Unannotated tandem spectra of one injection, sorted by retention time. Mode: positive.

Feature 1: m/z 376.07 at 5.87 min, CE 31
# +, 0-10%
209.12,316.45,319.05,326.42,332.09,343.17,345.21,347.18,348.62,357.41,360.68
# ++, 10-40%
344.37,358.44
# +++, 40-100%
359.12

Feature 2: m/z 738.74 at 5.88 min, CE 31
# ++, 10-40%
345.29,347.34,349.27,360.71,503.75,674.48,677.52,695.39,705.52,706.46,719.50
# +++, 40-100%
288.83,432.94,720.99

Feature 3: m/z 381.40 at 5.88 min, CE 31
# ++, 10-40%
200.20,235.33,263.58,306.02,317.27,329.23,335.06,340.33,345.31,348.44,350.89,363.19,364.05
# +++, 40-100%
349.27

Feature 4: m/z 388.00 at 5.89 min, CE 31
# ++, 10-40%
325.06,329.17,341.18,344.71,356.01,369.14,372.94,376.92
# +++, 40-100%
327.09,355.04,357.07,358.90,370.53,371.31

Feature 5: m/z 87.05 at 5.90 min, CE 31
# +, 0-10%
57.16
# +++, 40-100%
55.09,69.10

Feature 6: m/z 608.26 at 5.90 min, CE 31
# +, 0-10%
337.27,549.22,559.48,575.39,588.62
# ++, 10-40%
589.28,590.34
# +++, 40-100%
591.18

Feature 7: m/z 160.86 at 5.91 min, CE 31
# +, 0-10%
143.01
# +++, 40-100%
129.00

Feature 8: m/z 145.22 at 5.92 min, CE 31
# +, 0-10%
86.07,103.12
# +++, 40-100%
85.10,127.05

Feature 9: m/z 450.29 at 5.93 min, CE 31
# ++, 10-40%
145.07,197.06,216.76,225.17,295.33,360.79,403.16,417.19,418.27,419.29,431.26,432.37
# +++, 40-100%
288.96,433.04

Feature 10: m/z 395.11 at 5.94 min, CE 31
# +, 0-10%
264.14
# ++, 10-40%
264.84
# +++, 40-100%
153.07

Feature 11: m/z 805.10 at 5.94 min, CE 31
# ++, 10-40%
267.47,524.48,563.07,790.96
# +++, 40-100%
409.14,522.02,643.18,693.09,759.38,760.09,771.96,773.62,785.61,803.59

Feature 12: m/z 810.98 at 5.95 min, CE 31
# +++, 40-100%
417.29

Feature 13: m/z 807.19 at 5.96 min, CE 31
# ++, 10-40%
262.80,423.34,512.59,515.04,527.07,644.52,652.85,733.39,747.22,749.87,806.89
# +++, 40-100%
264.36,626.53,790.38

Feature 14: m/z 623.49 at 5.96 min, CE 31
# +, 0-10%
314.17,370.78,475.12,587.22
# ++, 10-40%
370.11
# +++, 40-100%
426.28

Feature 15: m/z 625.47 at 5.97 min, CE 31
# +, 0-10%
314.94,315.93,370.37,372.28,589.29
# ++, 10-40%
371.28
# +++, 40-100%
426.57,427.37,428.35

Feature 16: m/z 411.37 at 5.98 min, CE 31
# ++, 10-40%
347.09,351.93,355.02,365.10,368.10,368.84,382.87,394.22
# +++, 40-100%
350.01,350.84,366.01,367.14,378.99,392.88

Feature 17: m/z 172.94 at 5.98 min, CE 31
# +++, 40-100%
141.04

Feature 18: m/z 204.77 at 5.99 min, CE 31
# +, 0-10%
84.22,122.25,149.11,158.13,163.07,172.01,177.03
# ++, 10-40%
160.02,170.10,172.94,178.93,186.18
# +++, 40-100%
160.94,187.09

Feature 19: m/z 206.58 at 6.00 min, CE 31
# ++, 10-40%
149.13,150.35,151.22,161.06,162.10,176.97,177.98,188.10,189.10,206.25
# +++, 40-100%
163.04,173.93,175.01,179.15

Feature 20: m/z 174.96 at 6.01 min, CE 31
# +, 0-10%
142.16
# +++, 40-100%
143.08

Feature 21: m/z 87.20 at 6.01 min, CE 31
# +, 0-10%
57.19
# +++, 40-100%
55.11,69.15

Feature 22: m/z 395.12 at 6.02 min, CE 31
# +, 0-10%
263.99
# ++, 10-40%
264.81
# +++, 40-100%
153.00

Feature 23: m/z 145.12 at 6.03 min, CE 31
# +, 0-10%
86.11,103.16
# ++, 10-40%
101.05
# +++, 40-100%
85.12,127.06

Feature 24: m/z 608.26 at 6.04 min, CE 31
# +, 0-10%
558.79,573.48,575.41
# ++, 10-40%
559.53,589.20
# +++, 40-100%
590.37,591.24

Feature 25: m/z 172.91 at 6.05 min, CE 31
# +++, 40-100%
141.07

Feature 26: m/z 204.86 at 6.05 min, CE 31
# +, 0-10%
149.15,154.16,158.18,169.08,172.01,173.04,177.01
# ++, 10-40%
160.10,170.04,179.06,187.99
# +++, 40-100%
160.97,186.06,187.09

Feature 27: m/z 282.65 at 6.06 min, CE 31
# +, 0-10%
238.20,251.77
# ++, 10-40%
223.24,236.00,237.01,239.03,247.12,249.89,266.10,267.02
# +++, 40-100%
153.06,250.98,264.37,265.12

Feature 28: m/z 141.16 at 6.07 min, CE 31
# +, 0-10%
58.07,123.15,141.06
# ++, 10-40%
85.12,127.08
# +++, 40-100%
84.13,97.05,109.04

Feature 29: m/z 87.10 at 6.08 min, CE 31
# +, 0-10%
57.11
# +++, 40-100%
55.08,69.11

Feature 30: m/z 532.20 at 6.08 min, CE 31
# +, 0-10%
411.01,467.11,471.22,482.94,485.68,486.78,495.99
# ++, 10-40%
469.22,499.22,500.43,503.18,513.34
# +++, 40-100%
514.53,515.17

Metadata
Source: Rattus norvegicus
Acquired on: Thermo Q Exactive Orbitrap
Sample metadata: material: brain tissue; method: positive mode, reversed phase C18-PFP; chromatography: Reversed phase; ACE Excel 2 C18-PFP (100 x 2.1mm, 2um)
Dataset: Cocaine administration and withdrawal
